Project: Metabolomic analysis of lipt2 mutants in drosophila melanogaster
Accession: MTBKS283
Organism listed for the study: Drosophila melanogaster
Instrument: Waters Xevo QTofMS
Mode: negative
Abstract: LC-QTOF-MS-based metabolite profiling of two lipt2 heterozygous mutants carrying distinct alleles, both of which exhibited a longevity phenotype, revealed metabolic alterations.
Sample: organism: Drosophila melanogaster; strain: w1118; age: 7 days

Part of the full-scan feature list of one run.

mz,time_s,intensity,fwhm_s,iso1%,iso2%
145.947,1010,7.1e0,6,-,-
142.973,1011,1.4e1,5,-,-
89.021,1011,4.1e0,5,-,-
115.967,1011,2.0e0,6,-,-
145.941,1012,8.0e0,6,-,-
142.016,1012,7.1e0,5,-,-
415.919,1012,4.1e0,6,-,-
128.008,1012,4.1e0,12,-,-
105.016,1013,3.0e0,6,-,-
314.975,1013,7.1e0,7,-,-
126.958,1014,1.1e1,4,-,-
114.940,1015,7.6e0,10,-,-
374.986,1015,5.3e0,5,-,-
136.865,1015,5.1e0,10,-,-
98.909,1015,3.3e0,5,-,-
438.920,1015,3.0e0,5,-,-
338.875,1015,9.1e0,8,-,-
196.980,1016,1.0e1,3,-,-
134.869,1016,9.1e0,6,-,-
190.893,1016,4.1e0,4,-,-
128.008,1017,4.1e0,12,-,-
132.873,1018,1.0e1,5,-,-
60.018,1018,3.0e0,5,-,-
249.975,1022,5.1e0,4,-,-
284.985,1022,8.1e0,10,-,-
398.957,1022,5.1e0,6,-,-
142.018,1022,5.1e0,8,-,-
209.005,1023,4.9e0,8,-,-
231.976,1029,1.5e1,8,-,-
159.955,1029,3.0e0,4,-,-
230.938,1030,5.0e0,4,-,-
142.977,1032,1.4e1,8,-,-
115.000,1034,3.0e0,4,-,-
128.008,1036,4.1e0,6,-,-
179.015,1039,7.1e0,5,-,-
226.947,1039,7.1e0,8,-,-
212.939,1040,2.0e0,4,-,-
249.977,1041,1.3e1,8,-,-
231.977,1041,1.1e1,6,-,-
127.999,1041,4.1e0,6,-,-
105.015,1044,2.0e0,7,-,-
116.925,1046,1.1e1,11,-,-
158.986,1046,6.1e0,10,-,-
217.962,1046,9.1e0,7,-,-
60.015,1049,3.0e0,4,-,-
240.972,1050,1.5e1,8,-,-
188.973,1050,1.4e1,15,-,-
165.005,1050,3.0e0,7,-,-
277.984,1050,3.0e0,9,-,-
143.020,1057,3.0e0,4,-,-
60.018,1060,4.1e0,7,-,-
128.957,1060,1.0e1,9,-,-
231.977,1060,9.1e0,7,-,-
299.002,1060,8.1e0,6,-,-
116.927,1062,6.1e0,9,-,-
102.960,1064,6.1e0,4,-,-
231.980,1066,5.1e0,4,-,-
142.022,1067,8.1e0,6,-,-
157.989,1067,4.1e0,5,-,-
144.969,1069,2.0e0,6,-,-
142.977,1071,1.3e1,10,-,-
242.969,1071,7.1e0,4,-,-
78.958,1075,2.0e0,7,-,-
244.962,1078,8.1e0,3,-,-
60.019,1078,7.1e0,5,-,-
125.048,1080,2.0e0,4,-,-
118.920,1083,9.1e0,7,-,-
96.964,1083,4.1e0,7,-,-
240.968,1084,1.2e1,7,-,-
182.961,1085,3.0e0,4,-,-
218.007,1088,6.7e0,5,-,-
374.983,1088,5.1e0,3,-,-
102.957,1090,5.1e0,4,-,-
128.961,1090,8.1e0,10,-,-
158.986,1091,4.1e0,3,-,-
118.919,1092,1.5e1,15,-,-
142.019,1092,8.1e0,18,-,-
244.966,1093,5.1e0,4,-,-
188.970,1096,8.5e0,6,-,-
89.023,1102,5.1e0,5,-,-
60.017,1104,4.1e0,16,-,-
142.017,1106,8.4e0,9,-,-
220.987,1106,3.0e0,4,-,-
217.998,1107,1.2e1,4,-,-
244.969,1108,7.1e0,9,-,-
242.969,1114,8.1e0,8,-,-
192.956,1116,5.9e0,3,-,-
128.957,1116,7.1e0,5,-,-
91.002,1120,3.0e0,8,-,-
142.021,1121,1.1e1,6,-,-
188.969,1123,1.0e1,6,-,-
142.023,1127,9.1e0,4,-,-
240.970,1130,1.1e1,4,-,-
91.001,1130,3.0e0,15,-,-
61.017,1130,2.0e0,6,-,-
242.970,1132,8.1e0,6,-,-
128.961,1133,7.1e0,3,-,-
218.013,1134,6.1e0,4,-,-
143.021,1134,3.0e0,6,-,-
91.001,1134,3.0e0,15,-,-
